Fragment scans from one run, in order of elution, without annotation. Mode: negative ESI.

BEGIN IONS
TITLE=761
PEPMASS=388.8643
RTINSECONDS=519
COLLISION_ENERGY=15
388.864 29
307.772 14
274.884 13
259.022 21
248.884 16
246.886 28
244.884 25
229.897 9
227.915 25
227.909 25
226.910 10
225.914 100
212.072 11
197.990 12
136.890 15
113.917 10
99.926 11
73.030 16
END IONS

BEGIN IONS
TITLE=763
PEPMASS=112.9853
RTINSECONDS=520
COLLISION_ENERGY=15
99.926 100
98.127 12
97.932 12
END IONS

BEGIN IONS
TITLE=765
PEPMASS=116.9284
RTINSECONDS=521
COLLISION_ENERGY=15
116.926 12
101.924 9
99.926 100
86.907 5
END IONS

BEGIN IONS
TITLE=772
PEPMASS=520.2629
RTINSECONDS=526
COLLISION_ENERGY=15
454.280 4
453.279 8
452.276 39
256.236 21
255.232 100
196.039 5
78.959 3
END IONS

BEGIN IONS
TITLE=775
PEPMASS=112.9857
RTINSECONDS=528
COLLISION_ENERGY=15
100.150 6
100.134 6
100.123 11
99.927 100
97.283 12
END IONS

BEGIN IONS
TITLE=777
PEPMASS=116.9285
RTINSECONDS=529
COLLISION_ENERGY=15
116.929 17
116.925 8
110.057 12
99.926 100
91.954 6
86.035 6
70.966 6
68.047 5
66.960 6
END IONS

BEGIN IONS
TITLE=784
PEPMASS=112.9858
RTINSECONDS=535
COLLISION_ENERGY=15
109.084 17
101.115 15
99.926 100
51.056 17
END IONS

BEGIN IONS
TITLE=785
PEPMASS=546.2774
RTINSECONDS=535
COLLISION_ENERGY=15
486.660 16
451.793 30
416.313 20
412.743 15
392.808 25
379.039 15
337.119 22
319.865 25
316.913 16
281.246 24
238.785 21
230.889 28
206.896 88
152.997 29
144.922 15
102.933 100
END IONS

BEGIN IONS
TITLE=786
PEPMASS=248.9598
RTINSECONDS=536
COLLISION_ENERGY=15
235.016 100
169.159 58
143.273 35
112.984 40
75.368 35
END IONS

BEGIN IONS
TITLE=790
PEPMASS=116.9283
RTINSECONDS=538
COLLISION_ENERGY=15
116.931 18
100.923 14
99.925 100
END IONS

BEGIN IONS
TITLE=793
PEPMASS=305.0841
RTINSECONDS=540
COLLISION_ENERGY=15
305.081 61
290.837 32
287.843 41
238.838 24
223.043 22
210.033 100
195.069 53
181.057 46
96.960 24
END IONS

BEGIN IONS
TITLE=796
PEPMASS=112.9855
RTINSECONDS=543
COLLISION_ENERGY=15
99.926 100
94.148 21
END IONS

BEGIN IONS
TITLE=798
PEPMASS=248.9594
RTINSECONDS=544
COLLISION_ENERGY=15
234.114 40
205.158 43
159.890 60
148.898 50
132.030 100
116.927 98
114.933 75
79.955 40
END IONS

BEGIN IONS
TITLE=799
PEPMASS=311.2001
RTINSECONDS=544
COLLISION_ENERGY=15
311.200 16
264.161 13
263.287 8
249.817 10
248.813 13
225.114 8
225.092 9
224.044 9
209.030 8
201.115 8
197.028 22
184.018 7
183.011 100
128.962 7
116.930 21
END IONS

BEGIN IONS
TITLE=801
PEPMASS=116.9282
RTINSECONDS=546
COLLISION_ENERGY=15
116.930 56
107.067 15
104.848 17
100.927 15
99.924 100
94.940 16
80.078 24
72.894 16
63.055 16
END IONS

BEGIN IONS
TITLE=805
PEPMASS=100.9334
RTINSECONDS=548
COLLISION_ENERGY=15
100.930 100
83.931 58
60.391 65
END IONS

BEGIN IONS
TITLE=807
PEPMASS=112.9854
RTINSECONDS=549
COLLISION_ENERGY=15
100.086 21
99.926 100
88.967 24
86.956 47
71.892 36
51.068 22
END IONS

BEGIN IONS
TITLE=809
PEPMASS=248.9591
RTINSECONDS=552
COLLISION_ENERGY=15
235.125 56
205.163 85
205.121 100
182.045 59
156.024 70
148.898 81
130.963 56
126.062 96
END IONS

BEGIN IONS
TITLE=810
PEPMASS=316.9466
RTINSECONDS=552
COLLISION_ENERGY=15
272.201 32
263.214 27
211.070 26
210.874 23
209.868 15
191.072 18
188.136 19
183.015 35
136.894 17
116.928 100
112.987 15
99.925 17
END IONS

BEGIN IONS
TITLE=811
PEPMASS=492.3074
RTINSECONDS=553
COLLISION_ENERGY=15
473.355 50
442.451 73
393.805 52
333.316 28
325.760 29
308.790 33
307.798 47
295.261 40
283.837 40
274.882 36
270.998 28
225.104 35
206.900 29
206.893 100
176.857 38
138.909 29
116.931 41
101.931 29
END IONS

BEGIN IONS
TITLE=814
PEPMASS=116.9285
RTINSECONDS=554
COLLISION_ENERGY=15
116.929 100
100.924 39
99.926 89
END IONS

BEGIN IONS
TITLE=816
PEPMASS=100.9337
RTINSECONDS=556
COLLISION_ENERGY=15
99.927 100
END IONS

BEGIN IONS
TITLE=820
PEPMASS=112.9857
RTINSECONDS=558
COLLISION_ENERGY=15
100.118 46
99.926 100
97.930 28
84.465 32
END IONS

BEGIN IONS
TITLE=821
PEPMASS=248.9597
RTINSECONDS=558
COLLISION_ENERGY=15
211.875 100
210.080 43
159.898 25
147.888 36
121.031 54
116.929 39
END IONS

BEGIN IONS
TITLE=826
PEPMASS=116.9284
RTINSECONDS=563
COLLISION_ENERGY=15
116.929 29
101.925 35
99.927 100
90.505 14
63.686 18
END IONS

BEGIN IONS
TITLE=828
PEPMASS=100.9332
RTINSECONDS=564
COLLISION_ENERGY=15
83.931 100
END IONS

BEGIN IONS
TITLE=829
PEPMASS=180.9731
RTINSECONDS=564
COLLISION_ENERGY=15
166.863 31
117.036 100
END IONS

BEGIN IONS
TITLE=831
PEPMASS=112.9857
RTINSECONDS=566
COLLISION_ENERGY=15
107.879 8
101.068 14
99.972 9
99.926 100
97.930 6
88.974 9
76.995 6
51.996 8
END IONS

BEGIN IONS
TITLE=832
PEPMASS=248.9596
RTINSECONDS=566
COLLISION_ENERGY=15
232.833 47
208.054 58
199.083 60
142.886 36
121.066 100
116.928 84
END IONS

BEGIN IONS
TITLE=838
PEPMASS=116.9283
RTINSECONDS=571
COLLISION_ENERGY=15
116.929 19
100.643 4
100.087 5
99.925 100
69.433 5
END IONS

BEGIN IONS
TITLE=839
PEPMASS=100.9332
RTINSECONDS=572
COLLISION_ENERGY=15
100.933 20
83.929 100
END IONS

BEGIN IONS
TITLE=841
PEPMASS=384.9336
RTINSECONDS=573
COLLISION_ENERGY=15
340.203 62
339.197 88
299.131 47
297.344 36
281.247 41
269.116 41
266.835 36
258.159 47
224.755 36
219.080 49
178.904 44
167.032 100
161.911 39
155.108 36
148.986 36
138.908 78
136.908 69
112.983 56
END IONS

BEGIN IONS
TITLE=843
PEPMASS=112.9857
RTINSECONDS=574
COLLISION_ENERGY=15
105.037 80
101.864 77
99.860 100
76.892 70
END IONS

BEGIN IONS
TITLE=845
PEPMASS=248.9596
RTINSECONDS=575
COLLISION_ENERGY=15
232.828 36
167.033 62
159.891 85
134.987 32
118.032 100
116.929 57
99.926 63
76.916 32
END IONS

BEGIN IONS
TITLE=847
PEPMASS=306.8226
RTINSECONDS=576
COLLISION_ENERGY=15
251.803 55
251.074 25
240.840 23
238.840 60
238.832 39
220.868 25
209.023 26
189.044 20
183.011 66
177.948 39
170.002 22
138.019 35
134.037 61
115.921 25
112.986 30
98.954 75
96.960 100
87.010 25
END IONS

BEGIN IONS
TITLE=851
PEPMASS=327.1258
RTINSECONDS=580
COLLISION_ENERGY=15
327.123 42
309.862 30
301.263 23
299.257 89
296.257 27
283.131 30
260.839 23
237.190 39
201.066 30
200.858 23
183.012 27
148.943 24
146.938 26
117.083 36
116.929 89
102.933 51
101.951 28
100.933 100
END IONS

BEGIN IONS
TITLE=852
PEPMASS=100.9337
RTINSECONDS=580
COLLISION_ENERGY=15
100.934 40
91.006 100
END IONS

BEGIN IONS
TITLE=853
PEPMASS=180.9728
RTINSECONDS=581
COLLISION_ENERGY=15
158.033 28
110.020 29
99.925 29
97.004 100
END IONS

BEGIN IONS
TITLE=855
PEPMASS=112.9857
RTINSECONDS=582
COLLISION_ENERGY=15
110.890 34
109.852 35
99.928 26
99.924 100
97.932 69
78.925 35
63.018 21
61.013 69
END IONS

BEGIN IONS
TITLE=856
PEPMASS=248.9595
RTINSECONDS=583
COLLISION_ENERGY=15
205.158 17
191.890 13
162.093 13
160.896 25
112.983 62
99.927 100
END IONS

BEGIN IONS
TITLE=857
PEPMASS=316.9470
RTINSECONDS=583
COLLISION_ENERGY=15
271.226 53
254.039 30
251.127 91
245.096 23
242.910 29
229.123 42
146.810 30
116.926 100
112.987 59
END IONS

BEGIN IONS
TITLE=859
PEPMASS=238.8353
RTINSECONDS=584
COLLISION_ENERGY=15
238.836 67
208.041 60
195.015 47
136.053 100
114.933 53
END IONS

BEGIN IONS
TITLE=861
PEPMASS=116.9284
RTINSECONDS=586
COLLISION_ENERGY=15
116.928 21
110.066 22
108.989 18
101.136 20
100.926 18
99.925 100
98.018 33
89.022 18
86.983 21
82.932 24
79.113 49
60.945 18
55.037 38
END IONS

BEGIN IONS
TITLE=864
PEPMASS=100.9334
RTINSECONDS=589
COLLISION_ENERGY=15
100.933 100
97.472 68
59.384 32
END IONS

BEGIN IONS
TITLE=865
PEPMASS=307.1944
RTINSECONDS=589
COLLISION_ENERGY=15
307.196 48
293.127 20
241.301 12
239.832 9
238.834 100
238.095 7
228.829 8
223.044 17
209.025 11
206.958 9
199.170 32
195.012 8
194.938 8
150.930 8
115.920 30
113.941 14
99.926 18
96.962 20
END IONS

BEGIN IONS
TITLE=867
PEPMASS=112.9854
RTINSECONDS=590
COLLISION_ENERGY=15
106.038 14
100.919 16
100.850 20
100.116 16
99.926 100
89.106 18
69.059 63
65.093 38
58.088 48
54.959 30
53.924 41
END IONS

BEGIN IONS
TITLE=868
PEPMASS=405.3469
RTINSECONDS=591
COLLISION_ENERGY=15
357.401 17
340.206 42
339.202 100
339.195 56
338.759 16
337.203 21
313.263 20
297.824 31
291.131 14
263.295 25
257.320 15
206.896 23
187.011 16
186.939 20
184.915 15
183.012 49
138.910 25
115.923 17
END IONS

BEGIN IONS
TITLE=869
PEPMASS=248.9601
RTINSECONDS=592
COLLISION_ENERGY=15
232.824 29
167.168 40
159.893 29
143.899 100
127.039 29
100.934 38
END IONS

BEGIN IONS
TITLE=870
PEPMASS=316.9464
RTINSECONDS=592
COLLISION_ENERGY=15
299.796 47
273.787 84
222.074 42
160.896 50
131.941 87
116.926 92
103.896 47
98.938 100
92.918 40
61.989 53
END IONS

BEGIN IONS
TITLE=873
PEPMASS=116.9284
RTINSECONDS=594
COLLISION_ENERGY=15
101.924 17
101.116 14
99.926 100
95.074 11
77.976 9
73.004 19
65.082 10
END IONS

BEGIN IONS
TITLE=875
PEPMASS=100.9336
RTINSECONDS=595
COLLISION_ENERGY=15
100.936 19
99.926 100
END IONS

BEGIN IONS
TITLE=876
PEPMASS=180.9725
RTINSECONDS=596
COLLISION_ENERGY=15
116.928 100
110.024 93
71.048 100
END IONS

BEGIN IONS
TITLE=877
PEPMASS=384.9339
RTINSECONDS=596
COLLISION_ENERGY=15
342.202 63
339.215 19
339.196 79
327.220 77
297.174 21
255.065 28
206.896 79
202.851 23
199.849 23
191.232 26
187.008 21
183.007 27
167.036 32
138.910 30
136.908 19
135.912 19
119.138 27
112.985 100
END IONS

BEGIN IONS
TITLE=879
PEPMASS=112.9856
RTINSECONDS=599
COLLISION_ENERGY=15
105.943 13
99.925 100
97.949 15
97.932 9
87.868 13
70.037 11
END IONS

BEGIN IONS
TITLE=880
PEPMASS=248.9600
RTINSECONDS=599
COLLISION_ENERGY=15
209.974 38
194.042 51
186.076 38
137.097 46
133.016 100
116.927 45
112.987 79
96.031 92
END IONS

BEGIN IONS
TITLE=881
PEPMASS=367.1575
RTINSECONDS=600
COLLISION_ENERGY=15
367.162 100
324.172 8
323.169 12
294.086 15
284.976 16
271.135 17
239.834 12
221.077 14
220.086 14
185.119 15
159.890 10
157.930 13
117.931 20
117.927 25
116.931 6
116.926 35
100.932 11
END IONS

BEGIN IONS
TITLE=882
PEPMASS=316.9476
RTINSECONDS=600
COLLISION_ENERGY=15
240.988 65
208.862 49
164.041 70
138.911 41
119.037 54
116.927 100
112.988 38
99.925 51
END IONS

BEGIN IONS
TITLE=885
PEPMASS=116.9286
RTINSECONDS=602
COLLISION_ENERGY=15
116.929 89
101.047 22
100.926 13
99.926 100
89.020 15
64.065 23
50.985 21
END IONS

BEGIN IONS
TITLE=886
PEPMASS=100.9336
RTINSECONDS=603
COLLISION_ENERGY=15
100.936 46
100.932 86
84.931 66
83.931 100
END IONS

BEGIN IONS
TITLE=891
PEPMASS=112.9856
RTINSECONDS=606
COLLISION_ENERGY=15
99.927 100
97.928 15
83.931 34
83.881 25
82.981 18
END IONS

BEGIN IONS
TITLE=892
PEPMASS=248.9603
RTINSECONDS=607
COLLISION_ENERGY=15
194.209 100
138.914 83
135.044 93
END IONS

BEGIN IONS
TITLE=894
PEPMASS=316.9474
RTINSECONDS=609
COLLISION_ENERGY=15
186.029 34
169.966 25
138.911 36
136.891 25
116.928 64
112.985 100
END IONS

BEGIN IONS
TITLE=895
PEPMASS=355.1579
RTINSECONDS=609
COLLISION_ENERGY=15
355.160 99
337.149 7
311.174 8
311.169 22
309.150 10
298.154 6
295.151 8
294.164 6
293.156 9
163.028 8
118.929 5
116.929 100
114.933 6
101.011 6
100.927 14
99.925 50
84.940 17
83.930 5
END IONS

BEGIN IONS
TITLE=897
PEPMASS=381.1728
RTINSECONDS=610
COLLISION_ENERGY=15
381.178 56
381.170 99
371.935 21
363.169 26
352.082 20
338.186 16
337.187 42
319.173 20
308.043 33
297.154 16
224.055 20
203.831 14
161.119 15
137.007 20
118.928 18
116.929 100
84.043 17
68.945 14
END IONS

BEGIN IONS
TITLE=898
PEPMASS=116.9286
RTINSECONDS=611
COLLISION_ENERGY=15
116.930 27
100.924 66
99.925 100
57.100 11
55.115 15
END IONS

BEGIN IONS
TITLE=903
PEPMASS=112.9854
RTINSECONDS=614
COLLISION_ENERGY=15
103.990 12
99.925 100
96.864 8
91.915 10
END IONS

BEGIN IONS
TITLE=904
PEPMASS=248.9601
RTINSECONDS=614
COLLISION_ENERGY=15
235.121 54
196.064 54
100.933 100
END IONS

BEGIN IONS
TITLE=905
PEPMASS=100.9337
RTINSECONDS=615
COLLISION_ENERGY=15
85.930 62
84.095 100
83.931 69
END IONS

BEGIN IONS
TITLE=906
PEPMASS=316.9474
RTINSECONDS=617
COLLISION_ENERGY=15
304.909 17
223.038 36
212.046 32
188.033 31
181.015 53
172.899 17
161.024 27
150.131 17
145.015 26
116.930 43
112.985 100
64.941 31
END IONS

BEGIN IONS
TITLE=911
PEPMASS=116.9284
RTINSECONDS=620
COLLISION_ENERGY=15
116.927 67
100.927 43
99.926 100
END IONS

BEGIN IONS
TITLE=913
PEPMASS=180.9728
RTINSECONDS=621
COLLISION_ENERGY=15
154.137 100
116.929 72
END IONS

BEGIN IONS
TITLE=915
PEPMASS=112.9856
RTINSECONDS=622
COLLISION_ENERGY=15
103.124 22
99.925 100
92.090 22
78.952 37
77.953 21
68.941 32
68.897 17
61.957 15
END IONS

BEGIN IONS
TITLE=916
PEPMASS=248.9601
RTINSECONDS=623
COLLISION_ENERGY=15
116.929 100
112.984 91
53.875 85
END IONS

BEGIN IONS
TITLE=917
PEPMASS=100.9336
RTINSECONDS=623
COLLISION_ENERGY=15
84.512 100
END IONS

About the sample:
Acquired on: Waters SYNAPT G2-S
